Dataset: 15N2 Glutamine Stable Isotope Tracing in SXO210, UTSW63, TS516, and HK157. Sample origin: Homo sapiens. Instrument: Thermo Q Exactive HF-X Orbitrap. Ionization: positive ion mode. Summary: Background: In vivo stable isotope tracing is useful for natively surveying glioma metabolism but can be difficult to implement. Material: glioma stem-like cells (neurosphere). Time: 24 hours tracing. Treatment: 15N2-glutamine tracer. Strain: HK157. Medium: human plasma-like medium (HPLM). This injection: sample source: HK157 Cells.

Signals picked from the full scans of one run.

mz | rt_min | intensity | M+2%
273.036 | 9.42 | 2.9e4 | -
273.973 | 9.42 | 2.5e4 | -
158.165 | 9.42 | 2.3e4 | -
122.096 | 9.44 | 2.9e4 | -
264.090 | 9.44 | 2.6e4 | -
132.085 | 9.44 | 2.5e4 | -
319.876 | 9.44 | 2.2e4 | -
275.026 | 9.46 | 1.5e5 | -
136.062 | 9.46 | 1.4e5 | -
251.991 | 9.46 | 6.3e4 | -
122.106 | 9.46 | 6.1e4 | -
196.878 | 9.46 | 4.9e4 | -
306.973 | 9.46 | 4.6e4 | -
352.054 | 9.46 | 3.1e4 | -
340.872 | 9.46 | 2.6e4 | -
396.915 | 9.46 | 2.2e4 | -
307.050 | 9.46 | 2.2e4 | -
149.059 | 9.48 | 2.4e4 | -
122.076 | 9.48 | 2.1e4 | -
161.977 | 9.50 | 2.3e4 | -
216.948 | 9.52 | 1.0e5 | -
200.974 | 9.52 | 9.4e4 | -
201.983 | 9.52 | 3.4e4 | -
518.899 | 9.52 | 2.9e4 | -
210.940 | 9.52 | 2.6e4 | -
118.065 | 9.52 | 2.4e4 | -
282.965 | 9.52 | 2.4e4 | -
178.992 | 9.54 | 3.1e5 | -
194.966 | 9.54 | 1.5e5 | -
232.922 | 9.54 | 4.3e4 | -
236.899 | 9.54 | 3.8e4 | -
150.026 | 9.54 | 2.4e4 | -
642.972 | 9.56 | 2.5e4 | -
337.887 | 9.56 | 2.2e4 | -
242.907 | 9.56 | 2.1e4 | -
426.990 | 9.58 | 3.8e5 | -
97.028 | 9.58 | 3.7e5 | -
589.043 | 9.58 | 2.5e5 | -
136.062 | 9.58 | 1.5e5 | -
442.964 | 9.58 | 1.3e5 | -
422.035 | 9.58 | 1.1e5 | -
648.981 | 9.58 | 1.1e5 | -
122.106 | 9.58 | 7.0e4 | -
293.097 | 9.58 | 4.7e4 | -
331.054 | 9.58 | 3.5e4 | -
400.886 | 9.58 | 2.9e4 | -
670.962 | 9.58 | 2.6e4 | -
386.046 | 9.58 | 2.4e4 | -
611.025 | 9.60 | 2.5e5 | -
626.999 | 9.60 | 1.9e5 | -
170.128 | 9.60 | 1.6e5 | -
584.087 | 9.60 | 1.4e5 | -
605.016 | 9.60 | 1.0e5 | -
364.065 | 9.60 | 6.8e4 | -
664.954 | 9.60 | 4.0e4 | -
560.064 | 9.60 | 3.3e4 | -
303.047 | 9.60 | 2.7e4 | -
77.071 | 9.60 | 2.1e4 | -
633.006 | 9.62 | 9.7e4 | -
538.082 | 9.62 | 7.7e4 | -
152.057 | 9.62 | 2.9e4 | -
654.987 | 9.62 | 2.3e4 | -
122.083 | 9.63 | 9.7e4 | -
261.036 | 9.63 | 2.9e4 | -
403.179 | 9.63 | 2.4e4 | -
320.872 | 9.65 | 6.9e4 | -
110.060 | 9.65 | 2.9e4 | -
361.019 | 9.65 | 2.6e4 | -
400.147 | 9.65 | 2.3e4 | -
398.850 | 9.67 | 4.2e4 | -
250.891 | 9.69 | 2.7e4 | -
80.948 | 9.71 | 1.7e5 | -
112.895 | 9.71 | 1.2e5 | -
114.893 | 9.71 | 2.9e4 | -
277.102 | 9.73 | 8.3e4 | -
382.876 | 9.73 | 3.9e4 | -
96.922 | 9.75 | 1.7e5 | -
104.992 | 9.75 | 1.1e5 | -
72.081 | 9.75 | 9.6e4 | -
266.865 | 9.75 | 2.7e4 | -
118.089 | 9.77 | 3.1e4 | -
337.887 | 9.77 | 2.2e4 | -
139.988 | 9.77 | 2.2e4 | -
396.842 | 9.81 | 3.1e4 | -
168.946 | 9.81 | 3.0e4 | -
380.868 | 9.81 | 2.3e4 | -
85.076 | 9.81 | 2.2e4 | -
319.876 | 9.81 | 2.1e4 | -
98.919 | 9.83 | 4.9e4 | -
118.068 | 9.83 | 3.1e4 | -
390.982 | 9.83 | 2.8e4 | -
221.016 | 9.83 | 2.2e4 | -
193.133 | 9.83 | 2.1e4 | -
78.956 | 9.85 | 2.6e5 | -
234.910 | 9.85 | 2.4e4 | -
304.898 | 9.87 | 7.7e4 | -
199.032 | 9.87 | 4.2e4 | -
200.894 | 9.87 | 2.8e4 | -
127.061 | 9.87 | 2.1e4 | -
244.191 | 9.87 | 2.1e4 | -
